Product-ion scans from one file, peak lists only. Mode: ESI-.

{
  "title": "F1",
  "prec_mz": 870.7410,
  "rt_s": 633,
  "msms": [[78.959,564],[96.970,239],[152.996,865],[281.247,307],[309.282,208],[339.326,887],[365.344,999],[428.815,163],[442.808,269],[460.818,205],[475.322,163],[501.338,559],[576.804,200],[783.592,846]]
}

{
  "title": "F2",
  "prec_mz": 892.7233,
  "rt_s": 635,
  "msms": [[72.908,613],[96.970,921],[194.947,795],[208.093,797],[222.139,863],[376.336,796],[454.969,653],[544.759,952],[571.209,999],[580.782,866],[672.961,779]]
}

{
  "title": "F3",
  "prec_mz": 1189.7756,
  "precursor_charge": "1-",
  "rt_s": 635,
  "msms": [[152.996,999],[279.234,366],[281.249,431],[415.225,55],[417.241,50],[433.240,37],[435.252,307],[489.048,32],[697.485,171],[833.469,32],[1189.775,294]]
}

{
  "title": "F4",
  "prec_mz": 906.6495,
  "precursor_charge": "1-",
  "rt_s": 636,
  "msms": [[78.959,333],[96.970,999]]
}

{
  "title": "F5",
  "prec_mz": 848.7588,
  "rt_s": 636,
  "msms": [[61.041,96],[96.969,138],[145.029,118],[194.947,172],[202.261,101],[303.234,136],[420.827,160],[438.835,172],[456.845,999]]
}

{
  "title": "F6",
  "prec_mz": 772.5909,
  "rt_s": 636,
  "msms": [[96.969,43],[141.840,35],[172.191,36],[277.200,39],[283.265,335],[309.280,999],[340.857,46],[424.796,149],[439.175,46],[442.807,288],[460.819,234],[478.828,197],[589.316,46],[772.589,59]]
}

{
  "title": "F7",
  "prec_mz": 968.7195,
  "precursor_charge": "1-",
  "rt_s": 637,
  "msms": [[96.969,537],[103.940,419],[125.994,462],[199.904,490],[374.050,524],[576.805,997],[783.594,999],[894.594,571],[932.168,530]]
}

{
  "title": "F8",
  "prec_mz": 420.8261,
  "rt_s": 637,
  "msms": [[55.964,172],[56.077,172],[74.036,186],[80.965,999],[85.060,176],[163.793,237],[180.934,249],[241.879,251],[293.953,287],[307.051,229]]
}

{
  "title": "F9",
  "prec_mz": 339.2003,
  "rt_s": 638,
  "msms": [[96.969,23],[114.004,20],[302.871,29],[339.200,999]]
}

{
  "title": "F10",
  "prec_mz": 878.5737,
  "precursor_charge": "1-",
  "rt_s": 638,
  "msms": [[333.280,999],[464.314,71],[780.595,293]]
}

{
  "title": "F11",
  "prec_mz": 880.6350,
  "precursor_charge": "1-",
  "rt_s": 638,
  "msms": [[78.959,294],[96.970,999],[333.282,63],[334.284,76]]
}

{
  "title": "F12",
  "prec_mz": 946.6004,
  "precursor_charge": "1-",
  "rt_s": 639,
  "msms": [[78.959,44],[140.012,37],[144.089,33],[148.992,34],[211.123,32],[266.802,34],[303.234,999],[365.342,369],[456.843,65],[536.608,40],[647.501,45],[787.690,44],[848.624,296]]
}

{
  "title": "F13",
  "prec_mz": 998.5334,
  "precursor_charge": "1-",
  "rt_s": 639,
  "msms": [[74.886,35],[78.959,76],[83.953,39],[93.871,41],[96.970,166],[333.280,999],[464.315,64],[780.602,357],[900.558,255]]
}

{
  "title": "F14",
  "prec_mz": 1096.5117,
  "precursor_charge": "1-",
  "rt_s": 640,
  "msms": [[91.008,85],[96.970,143],[176.936,126],[198.919,121],[216.928,449],[270.775,92],[333.280,999],[360.924,89],[464.314,121],[780.596,357],[900.554,438]]
}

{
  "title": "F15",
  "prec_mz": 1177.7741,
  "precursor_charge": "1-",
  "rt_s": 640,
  "msms": [[87.872,147],[113.153,130],[152.996,999],[162.071,154],[267.233,208],[281.249,300],[403.222,138],[478.023,143],[497.765,132],[967.338,162]]
}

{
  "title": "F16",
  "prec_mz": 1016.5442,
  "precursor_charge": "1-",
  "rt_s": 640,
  "msms": [[72.924,135],[96.969,156],[199.823,165],[255.288,148],[281.248,999],[337.312,528],[393.049,141],[534.574,147],[537.181,196],[544.338,162],[648.813,188],[782.268,170],[782.411,191],[798.605,300]]
}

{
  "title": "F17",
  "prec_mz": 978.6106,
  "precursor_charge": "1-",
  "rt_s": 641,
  "msms": [[75.886,98],[78.959,564],[88.974,90],[96.970,999],[176.936,474],[194.947,105],[455.850,121],[709.270,120]]
}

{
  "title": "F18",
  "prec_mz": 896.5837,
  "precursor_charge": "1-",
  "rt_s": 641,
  "msms": [[281.249,999],[281.275,34],[309.280,74],[337.312,326],[798.609,265],[799.597,31]]
}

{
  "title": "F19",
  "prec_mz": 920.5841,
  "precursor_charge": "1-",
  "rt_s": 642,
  "msms": [[78.959,64],[96.970,91],[97.022,61],[303.233,999],[339.328,400],[822.607,364]]
}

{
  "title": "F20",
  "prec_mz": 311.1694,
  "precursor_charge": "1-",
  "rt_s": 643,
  "msms": [[183.012,39],[209.112,6],[311.169,999]]
}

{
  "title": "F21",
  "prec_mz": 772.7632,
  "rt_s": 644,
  "msms": [[96.969,337],[151.981,182],[176.936,308],[281.248,818],[311.299,308],[336.346,175],[424.795,351],[442.806,764],[460.816,999],[478.827,947],[540.419,185]]
}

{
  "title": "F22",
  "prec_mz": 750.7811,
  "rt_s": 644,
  "msms": [[96.970,292],[176.936,113],[194.947,139],[204.128,53],[216.928,289],[318.876,97],[336.886,80],[383.934,74],[402.812,85],[420.826,554],[438.837,424],[456.848,999],[507.609,80]]
}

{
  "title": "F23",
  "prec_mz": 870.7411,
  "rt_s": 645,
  "msms": [[78.959,346],[96.970,213],[152.996,731],[279.234,204],[281.248,189],[311.297,109],[367.359,999],[442.809,373],[460.816,380],[479.473,124],[503.361,172],[521.362,153],[576.804,139],[783.597,580]]
}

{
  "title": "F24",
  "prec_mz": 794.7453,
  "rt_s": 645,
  "msms": [[55.957,179],[78.959,262],[94.866,211],[96.969,248],[97.855,196],[442.044,269],[526.746,999],[580.781,507],[598.789,392],[665.940,288]]
}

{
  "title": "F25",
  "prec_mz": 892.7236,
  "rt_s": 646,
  "msms": [[96.969,897],[125.833,534],[142.972,499],[159.993,472],[220.936,458],[272.242,479],[409.858,582],[461.707,582],[544.759,789],[598.785,999]]
}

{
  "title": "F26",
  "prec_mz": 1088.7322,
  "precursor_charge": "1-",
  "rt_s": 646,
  "msms": [[78.959,483],[96.969,999],[337.056,62],[783.606,62]]
}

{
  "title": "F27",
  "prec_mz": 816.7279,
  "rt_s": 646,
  "msms": [[63.083,656],[96.970,870],[123.960,861],[242.245,774],[337.968,727],[390.329,785],[548.729,939],[556.806,948],[566.735,999],[600.577,942]]
}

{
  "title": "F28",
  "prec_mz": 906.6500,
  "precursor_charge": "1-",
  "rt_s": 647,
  "msms": [[78.959,285],[89.010,55],[90.971,58],[96.970,999],[120.865,65],[155.096,55],[155.180,64],[468.363,80],[494.855,69]]
}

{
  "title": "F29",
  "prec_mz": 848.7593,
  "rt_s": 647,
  "msms": [[96.970,149],[194.947,369],[236.895,169],[253.141,179],[303.231,228],[419.382,208],[438.419,181],[456.846,999],[540.216,181],[558.492,184],[558.590,214],[763.618,211]]
}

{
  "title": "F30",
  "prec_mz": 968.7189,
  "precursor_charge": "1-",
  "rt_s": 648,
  "msms": [[78.959,214],[96.970,357],[194.947,290],[478.826,281],[576.805,999]]
}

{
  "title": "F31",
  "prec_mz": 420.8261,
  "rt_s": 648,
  "msms": [[54.922,205],[80.965,999],[104.075,246],[154.981,262],[331.180,284]]
}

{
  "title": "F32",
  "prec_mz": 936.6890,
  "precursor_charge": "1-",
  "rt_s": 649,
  "msms": [[79.083,659],[90.969,640],[96.970,999],[152.963,644],[420.354,731]]
}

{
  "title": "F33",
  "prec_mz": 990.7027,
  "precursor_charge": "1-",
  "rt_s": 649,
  "msms": [[68.972,383],[78.959,473],[96.969,904],[203.026,497],[325.975,464],[544.756,999],[598.792,740]]
}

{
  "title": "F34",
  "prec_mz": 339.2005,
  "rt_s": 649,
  "msms": [[66.086,17],[96.970,22],[98.974,27],[117.912,19],[183.012,21],[214.075,25],[301.809,23],[303.220,25],[339.200,999]]
}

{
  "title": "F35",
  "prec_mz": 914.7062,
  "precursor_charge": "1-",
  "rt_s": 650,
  "msms": [[96.969,782],[141.108,675],[158.849,757],[176.937,689],[254.162,722],[273.032,742],[309.724,719],[542.002,999],[660.743,838],[713.433,757],[796.216,882]]
}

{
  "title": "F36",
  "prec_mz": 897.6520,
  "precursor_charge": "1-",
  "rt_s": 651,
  "msms": [[78.959,326],[84.981,90],[96.970,999],[170.126,67],[190.048,72],[428.474,89],[439.991,81],[684.277,84],[734.670,87],[785.658,181]]
}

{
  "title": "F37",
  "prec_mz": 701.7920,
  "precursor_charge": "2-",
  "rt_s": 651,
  "msms": [[96.969,935],[132.808,160],[138.082,163],[176.936,692],[194.947,999],[249.889,165],[290.746,185],[300.764,178],[362.627,181],[718.741,594],[816.721,196]]
}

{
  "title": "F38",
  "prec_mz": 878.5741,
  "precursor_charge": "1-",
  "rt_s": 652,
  "msms": [[61.918,43],[74.049,42],[78.959,66],[90.925,53],[96.970,44],[125.844,44],[168.042,84],[305.249,999],[325.729,50],[395.835,44],[492.349,64],[540.485,54],[780.593,260],[818.688,75]]
}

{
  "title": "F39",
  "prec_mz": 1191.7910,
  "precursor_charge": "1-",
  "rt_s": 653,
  "msms": [[100.920,50],[152.996,999],[281.249,688],[351.017,54],[411.203,57],[417.242,103],[421.060,65],[435.252,261],[699.501,127],[727.573,72],[1191.795,453]]
}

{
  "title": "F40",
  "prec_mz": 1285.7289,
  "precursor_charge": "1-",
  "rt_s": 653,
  "msms": [[111.976,39],[152.996,445],[190.237,37],[224.979,41],[255.233,183],[281.250,141],[524.597,44],[593.225,90],[607.051,44],[733.734,51],[831.462,195],[990.819,44],[1172.811,46],[1187.755,999]]
}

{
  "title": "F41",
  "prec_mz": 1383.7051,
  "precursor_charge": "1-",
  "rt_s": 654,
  "msms": [[152.996,294],[247.929,53],[255.233,62],[316.060,51],[330.244,63],[359.303,52],[425.027,58],[437.092,62],[482.070,60],[593.224,64],[831.448,114],[1187.756,999],[1370.073,59]]
}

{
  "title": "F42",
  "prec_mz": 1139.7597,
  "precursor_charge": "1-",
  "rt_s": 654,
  "msms": [[78.959,217],[130.013,133],[152.996,999],[255.232,264],[281.247,186],[541.720,175],[796.902,161],[813.748,173],[818.925,173],[900.089,152]]
}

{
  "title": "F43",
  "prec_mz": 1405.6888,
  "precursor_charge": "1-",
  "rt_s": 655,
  "msms": [[96.970,87],[116.875,77],[145.976,68],[152.996,299],[201.928,75],[225.922,79],[288.764,75],[311.046,72],[749.665,77],[831.465,253],[1141.390,82],[1187.762,999],[1289.683,375],[1307.720,240]]
}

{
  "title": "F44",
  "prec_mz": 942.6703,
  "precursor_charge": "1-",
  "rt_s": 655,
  "msms": [[78.959,338],[85.966,55],[96.970,999],[289.066,69],[322.915,71]]
}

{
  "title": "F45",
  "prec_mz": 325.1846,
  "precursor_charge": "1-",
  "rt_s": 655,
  "msms": [[140.851,7],[183.012,13],[197.148,6],[220.178,7],[269.937,7],[279.833,7],[325.185,999]]
}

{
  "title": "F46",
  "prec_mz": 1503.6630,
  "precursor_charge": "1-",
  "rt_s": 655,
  "msms": [[152.995,139],[173.596,117],[181.730,145],[780.643,158],[808.508,136],[917.975,157],[1187.748,999],[1307.701,506]]
}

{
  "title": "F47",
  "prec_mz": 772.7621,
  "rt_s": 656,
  "msms": [[96.970,206],[101.096,134],[176.936,155],[179.113,131],[194.948,172],[220.985,136],[325.372,142],[424.794,496],[442.808,999],[460.817,541],[478.827,672],[522.774,222],[545.076,154],[659.332,176]]
}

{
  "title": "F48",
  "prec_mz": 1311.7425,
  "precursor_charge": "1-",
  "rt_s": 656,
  "msms": [[152.996,499],[281.249,439],[417.242,119],[465.527,86],[488.819,69],[745.146,75],[857.480,153],[1213.769,999]]
}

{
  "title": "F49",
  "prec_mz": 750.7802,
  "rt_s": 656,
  "msms": [[54.002,62],[85.918,64],[96.969,115],[128.102,56],[130.124,56],[176.937,272],[194.946,141],[216.929,293],[318.290,69],[335.934,77],[420.823,431],[438.836,435],[456.846,999],[604.535,88]]
}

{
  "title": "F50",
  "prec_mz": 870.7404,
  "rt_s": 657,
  "msms": [[70.958,403],[175.806,418],[190.904,543],[194.947,582],[220.218,432],[308.169,450],[442.804,859],[460.822,834],[478.828,778],[576.805,999]]
}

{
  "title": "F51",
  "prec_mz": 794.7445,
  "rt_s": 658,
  "msms": [[96.970,997],[113.078,521],[156.809,513],[202.835,587],[394.346,537],[461.130,586],[526.748,914],[531.316,580],[544.759,999],[553.888,621],[562.769,589],[572.015,605],[580.778,938],[734.151,643]]
}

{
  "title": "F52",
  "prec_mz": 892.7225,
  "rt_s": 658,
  "msms": [[117.117,261],[187.226,212],[482.799,381],[544.755,375],[598.787,999]]
}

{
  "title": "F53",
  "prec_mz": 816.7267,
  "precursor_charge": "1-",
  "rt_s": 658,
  "msms": [[84.056,726],[96.970,999],[131.021,925],[205.787,920],[253.946,889]]
}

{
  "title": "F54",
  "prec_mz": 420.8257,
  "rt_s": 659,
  "msms": [[52.502,187],[61.439,180],[67.005,150],[69.473,180],[78.958,179],[80.965,999],[82.414,215],[85.732,163],[125.582,189]]
}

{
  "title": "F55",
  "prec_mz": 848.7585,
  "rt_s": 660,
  "msms": [[123.875,174],[139.150,185],[164.998,239],[194.947,216],[377.877,194],[403.112,205],[403.667,199],[420.824,226],[438.833,265],[456.845,999],[527.480,235],[541.298,244],[551.008,232]]
}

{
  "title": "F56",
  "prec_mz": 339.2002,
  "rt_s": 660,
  "msms": [[78.959,24],[87.953,23],[96.970,40],[113.051,23],[116.023,24],[339.200,999]]
}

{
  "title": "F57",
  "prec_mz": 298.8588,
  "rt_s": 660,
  "msms": [[56.020,749],[79.090,972],[280.850,999]]
}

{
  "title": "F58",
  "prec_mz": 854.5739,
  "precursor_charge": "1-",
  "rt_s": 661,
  "msms": [[62.891,36],[78.959,65],[90.928,49],[96.947,44],[281.248,103],[291.288,49],[309.281,999],[540.615,53],[756.593,245]]
}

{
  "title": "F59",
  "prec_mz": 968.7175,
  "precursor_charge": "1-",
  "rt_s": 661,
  "msms": [[144.839,480],[155.950,532],[460.819,807],[576.804,999],[765.071,604]]
}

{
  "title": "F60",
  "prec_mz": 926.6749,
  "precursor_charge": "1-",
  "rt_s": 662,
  "msms": [[78.959,334],[96.970,999]]
}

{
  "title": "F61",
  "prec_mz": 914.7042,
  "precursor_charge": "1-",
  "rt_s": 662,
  "msms": [[96.969,791],[100.927,873],[173.985,999],[186.868,956],[369.206,860],[450.289,977],[458.160,981],[540.381,974]]
}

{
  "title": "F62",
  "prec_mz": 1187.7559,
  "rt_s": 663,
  "msms": [[96.969,176],[138.972,100],[152.996,565],[164.916,123],[176.936,112],[255.233,408],[281.248,471],[330.876,130],[593.230,196],[824.595,128],[1187.762,999]]
}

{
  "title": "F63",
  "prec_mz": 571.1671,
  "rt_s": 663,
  "msms": [[78.959,46],[94.887,31],[165.833,30],[216.929,35],[318.876,43],[436.794,114],[457.019,35],[473.190,999],[474.191,61],[491.207,45]]
}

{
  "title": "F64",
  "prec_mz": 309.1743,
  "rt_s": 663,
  "msms": [[51.193,18],[65.450,28],[80.424,20],[84.199,22],[91.316,76],[92.844,26],[96.960,147],[109.275,22],[111.748,25],[113.506,22],[129.341,27],[239.711,25],[309.175,999]]
}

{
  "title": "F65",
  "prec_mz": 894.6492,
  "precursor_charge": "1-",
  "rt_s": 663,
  "msms": [[78.959,338],[96.970,999],[148.010,64],[159.924,81],[235.225,81],[307.018,70],[535.653,86],[539.057,75],[598.674,81],[848.369,80]]
}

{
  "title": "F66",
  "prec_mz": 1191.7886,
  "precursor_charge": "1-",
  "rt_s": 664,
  "msms": [[96.969,37],[152.996,995],[281.249,999],[417.242,202],[435.252,420],[491.280,31],[571.243,33],[699.499,215],[1191.788,400]]
}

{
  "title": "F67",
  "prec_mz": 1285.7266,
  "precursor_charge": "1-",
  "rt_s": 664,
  "msms": [[96.970,43],[135.009,40],[152.996,315],[255.232,261],[281.249,305],[349.056,41],[593.227,155],[605.722,40],[747.524,55],[797.909,44],[831.454,183],[930.745,54],[1187.758,999],[1257.305,47]]
}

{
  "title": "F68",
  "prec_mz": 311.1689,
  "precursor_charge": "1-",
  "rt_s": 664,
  "msms": [[171.005,6],[183.012,34],[223.208,6],[281.072,6],[311.169,999]]
}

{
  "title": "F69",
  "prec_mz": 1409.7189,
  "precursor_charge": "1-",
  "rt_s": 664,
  "msms": [[127.138,50],[152.996,79],[187.173,53],[200.216,51],[215.226,53],[281.248,254],[593.224,70],[661.563,56],[1141.020,65],[1213.771,999]]
}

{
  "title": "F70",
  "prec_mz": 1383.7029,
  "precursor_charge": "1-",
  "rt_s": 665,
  "msms": [[106.080,60],[152.996,92],[281.247,72],[478.777,71],[624.786,82],[1038.234,75],[1187.762,999],[1203.579,73]]
}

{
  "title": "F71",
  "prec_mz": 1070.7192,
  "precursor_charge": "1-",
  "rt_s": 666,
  "msms": [[78.959,544],[96.970,999],[106.930,40],[411.994,36],[434.324,41],[953.186,42]]
}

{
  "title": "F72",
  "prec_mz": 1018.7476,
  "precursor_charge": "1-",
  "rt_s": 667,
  "msms": [[89.024,659],[101.024,478],[113.025,409],[151.103,591],[177.821,451],[322.325,479],[485.506,472],[744.958,465],[972.746,999]]
}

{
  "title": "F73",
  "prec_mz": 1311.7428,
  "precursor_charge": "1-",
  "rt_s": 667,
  "msms": [[152.996,244],[167.871,61],[220.854,64],[276.698,50],[281.248,464],[310.751,57],[417.239,101],[421.811,71],[593.219,77],[809.885,65],[857.482,79],[974.796,69],[1016.271,71],[1213.772,999]]
}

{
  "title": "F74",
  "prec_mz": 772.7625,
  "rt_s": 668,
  "msms": [[96.969,303],[194.947,153],[241.782,152],[302.062,142],[367.337,148],[420.824,191],[424.796,724],[442.809,999],[460.817,699],[478.829,327],[522.774,185],[540.793,155],[607.036,151],[757.000,168]]
}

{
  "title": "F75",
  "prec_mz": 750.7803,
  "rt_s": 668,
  "msms": [[96.970,367],[176.935,104],[194.947,335],[198.918,90],[216.928,162],[217.915,93],[305.935,79],[318.877,93],[336.887,106],[402.809,92],[420.825,583],[438.836,479],[456.846,999],[673.088,86]]
}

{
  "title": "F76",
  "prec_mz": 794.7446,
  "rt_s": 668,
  "msms": [[84.938,470],[176.936,614],[182.183,522],[182.982,410],[307.912,450],[411.476,594],[464.789,721],[526.746,739],[544.759,630],[562.764,841],[580.777,999]]
}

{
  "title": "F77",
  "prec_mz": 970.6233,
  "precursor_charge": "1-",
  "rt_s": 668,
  "msms": [[78.959,274],[97.078,162],[152.996,425],[153.803,179],[281.249,416],[282.981,176],[314.109,194],[341.083,209],[367.357,999],[503.353,241],[785.610,946],[872.648,237]]
}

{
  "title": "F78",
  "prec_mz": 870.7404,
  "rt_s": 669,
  "msms": [[67.061,201],[82.973,202],[88.099,215],[105.080,219],[194.946,392],[320.029,296],[352.288,263],[442.808,423],[460.819,999],[522.765,242],[576.803,381]]
}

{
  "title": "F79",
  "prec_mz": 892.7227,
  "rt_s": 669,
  "msms": [[90.951,281],[94.121,250],[503.946,262],[544.753,322],[598.788,999],[648.020,291],[730.171,273]]
}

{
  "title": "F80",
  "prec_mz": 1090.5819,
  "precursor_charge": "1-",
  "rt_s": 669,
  "msms": [[78.959,299],[96.970,234],[119.912,184],[152.996,300],[165.098,171],[248.081,193],[287.971,214],[367.357,979],[453.725,207],[565.577,192],[894.625,999],[1064.450,265]]
}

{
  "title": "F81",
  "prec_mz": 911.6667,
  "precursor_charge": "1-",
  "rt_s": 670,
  "msms": [[78.959,258],[96.970,999],[799.671,88],[911.677,36]]
}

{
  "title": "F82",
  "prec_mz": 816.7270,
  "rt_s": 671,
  "msms": [[57.038,744],[62.001,807],[71.102,700],[221.784,986],[245.883,793],[272.175,785],[433.688,999]]
}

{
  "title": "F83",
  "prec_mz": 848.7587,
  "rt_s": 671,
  "msms": [[184.789,498],[194.948,697],[277.336,596],[438.836,745],[456.846,999],[547.755,568]]
}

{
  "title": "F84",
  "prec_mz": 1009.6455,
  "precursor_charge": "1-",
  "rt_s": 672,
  "msms": [[78.959,439],[96.970,999],[176.936,46],[194.947,51],[799.674,288],[911.662,204]]
}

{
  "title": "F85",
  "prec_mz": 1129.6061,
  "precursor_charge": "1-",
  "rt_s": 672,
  "msms": [[78.959,322],[79.037,48],[96.970,525],[198.918,782],[216.929,999],[264.866,49],[481.371,50],[485.860,53],[624.961,52],[936.856,50],[1003.597,60]]
}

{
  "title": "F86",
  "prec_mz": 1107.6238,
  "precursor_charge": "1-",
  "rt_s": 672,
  "msms": [[78.959,430],[82.932,35],[96.970,999],[139.940,38],[176.936,70],[194.947,97],[335.957,49],[604.130,51],[741.502,48],[799.675,248],[911.667,594]]
}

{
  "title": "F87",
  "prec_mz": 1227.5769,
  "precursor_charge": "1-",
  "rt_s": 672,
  "msms": [[96.970,439],[176.935,41],[198.918,641],[216.929,999],[221.152,35],[314.905,87],[374.683,39],[392.873,41],[509.572,41],[642.468,39],[707.617,46],[1073.018,50]]
}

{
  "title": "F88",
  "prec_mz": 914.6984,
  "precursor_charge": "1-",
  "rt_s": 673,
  "msms": [[78.959,119],[90.936,58],[96.969,423],[213.992,56],[281.249,999],[365.343,312],[583.899,64],[854.667,102]]
}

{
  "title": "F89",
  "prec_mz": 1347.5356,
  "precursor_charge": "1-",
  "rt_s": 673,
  "msms": [[96.969,115],[198.919,267],[216.928,371],[300.867,620],[318.877,999],[336.888,651],[429.385,67],[514.131,69],[799.656,84],[1183.206,77],[1287.826,89]]
}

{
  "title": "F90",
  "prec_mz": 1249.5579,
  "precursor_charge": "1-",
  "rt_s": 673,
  "msms": [[90.925,74],[96.969,319],[98.891,63],[163.032,82],[195.227,78],[198.917,244],[216.929,498],[300.866,999],[318.876,844],[336.888,562],[1172.226,100]]
}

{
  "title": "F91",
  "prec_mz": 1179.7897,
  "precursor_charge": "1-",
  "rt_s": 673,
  "msms": [[152.996,999],[176.937,70],[184.948,77],[255.234,109],[269.249,358],[281.248,345],[344.334,70],[435.249,143],[536.590,79],[546.724,83],[699.993,92],[951.081,78],[952.556,74],[1179.796,352]]
}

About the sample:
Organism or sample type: Homo sapiens
Mass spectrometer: Thermo Q Exactive Orbitrap
Sample: method: negative polarity, reversed-phase C18; extract: butanol-methanol (1:1); strain: LNCaP AI; material: LNCaP AI cells; chromatography: Reversed phase; Acquity CSH C18 (100 x 2.1mm, 1.7um)
Project: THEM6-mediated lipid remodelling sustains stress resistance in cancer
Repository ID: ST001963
